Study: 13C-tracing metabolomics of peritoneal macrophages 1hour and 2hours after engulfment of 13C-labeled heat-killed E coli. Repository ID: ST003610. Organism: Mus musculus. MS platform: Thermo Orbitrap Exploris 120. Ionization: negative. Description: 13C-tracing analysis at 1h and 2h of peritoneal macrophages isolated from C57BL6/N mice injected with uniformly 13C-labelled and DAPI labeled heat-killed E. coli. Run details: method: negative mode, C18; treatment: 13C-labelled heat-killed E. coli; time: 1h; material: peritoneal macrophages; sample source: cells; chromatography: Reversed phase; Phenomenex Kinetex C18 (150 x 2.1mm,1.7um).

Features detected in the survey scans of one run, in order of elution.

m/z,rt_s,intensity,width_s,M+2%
389.326,197,1.9e5,3,-
599.544,197,1.6e5,2,-
596.348,197,1.5e5,9,-
337.018,197,1.4e5,13,-
458.261,197,1.3e5,5,-
423.145,197,1.2e5,15,-
187.098,197,1.1e5,8,-
713.426,197,1.1e5,11,-
525.357,197,9.4e4,4,-
521.219,197,8.9e4,1,-
612.386,197,8.8e4,2,-
581.401,197,6.8e4,2,-
192.083,197,6.2e4,3,-
731.436,197,3.2e5,19,-
846.438,197,1.8e5,5,-
134.891,197,1.5e5,1,-
349.073,197,1.3e5,6,-
702.542,197,9.9e4,2,-
526.378,197,8.9e4,10,-
389.292,197,2.6e5,5,-
367.246,197,2.4e5,7,-
91.317,197,2.2e5,8,-
121.016,197,1.4e5,18,-
306.197,197,1.3e5,4,-
781.475,197,8.1e4,2,-
172.842,197,1.2e5,3,-
284.268,197,1.1e5,3,-
864.449,197,8.6e4,3,-
445.256,198,1.2e5,6,-
739.533,198,8.9e4,2,-
365.236,198,8.1e4,6,-
514.358,198,3.8e5,51,-
127.341,198,1.4e5,2,-
518.281,198,1.1e5,9,-
613.559,198,8.9e4,3,-
351.087,198,8.5e4,2,-
848.650,198,4.7e5,22,-
180.034,198,1.3e5,18,-
149.995,198,1.1e5,23,-
929.605,198,1.1e5,2,-
147.019,198,9.6e4,3,-
313.165,198,8.7e4,4,-
686.972,198,7.3e4,2,-
366.222,198,2.2e5,2,-
367.249,198,2.0e5,3,-
349.073,198,1.4e5,2,-
403.325,198,1.3e5,10,-
371.138,198,1.1e5,3,-
395.239,198,8.0e4,1,-
770.570,198,7.3e4,1,-
83.025,199,1.2e5,4,-
178.913,199,1.2e5,2,-
345.174,199,1.1e5,5,-
871.690,199,1.0e5,5,-
361.278,199,1.0e5,2,-
348.095,199,8.4e4,2,-
217.854,199,4.7e5,35,-
134.897,199,3.9e5,3,-
91.317,199,2.0e5,2,-
573.322,199,1.8e5,5,-
818.592,199,1.6e5,25,-
110.899,199,1.3e5,28,-
263.950,199,1.3e5,2,-
798.558,199,1.2e5,8,-
734.435,199,1.2e5,2,-
516.956,199,1.1e5,5,-
119.947,199,9.5e4,4,-
197.077,199,8.7e4,4,-
278.188,199,8.1e4,2,-
237.098,199,8.0e4,2,-
101.024,199,8.0e4,4,-
701.538,199,6.4e4,4,-
192.083,199,1.1e5,2,-
761.581,199,9.2e4,4,-
518.953,199,7.3e4,2,-
160.937,200,2.6e5,4,-
661.376,200,1.5e5,17,-
411.234,200,1.2e5,4,-
295.264,200,1.2e5,2,-
521.387,200,1.1e5,3,-
471.274,200,9.5e4,2,-
877.509,200,8.6e4,2,-
885.550,200,7.7e4,1,-
187.061,200,6.1e4,2,-
781.475,200,9.5e4,4,-
375.286,200,9.5e4,3,-
176.884,200,8.0e4,2,-
573.485,200,7.9e4,4,-
847.581,200,6.3e4,2,-
509.342,200,2.4e5,6,-
844.607,200,1.5e5,23,-
127.341,200,1.3e5,1,-
218.852,200,1.3e5,28,-
365.288,200,1.0e5,2,-
521.219,200,1.0e5,4,-
137.024,200,9.9e4,4,-
650.522,200,9.0e4,4,-
819.594,200,8.2e4,6,-
112.015,200,7.3e4,4,-
865.452,200,6.3e4,3,-
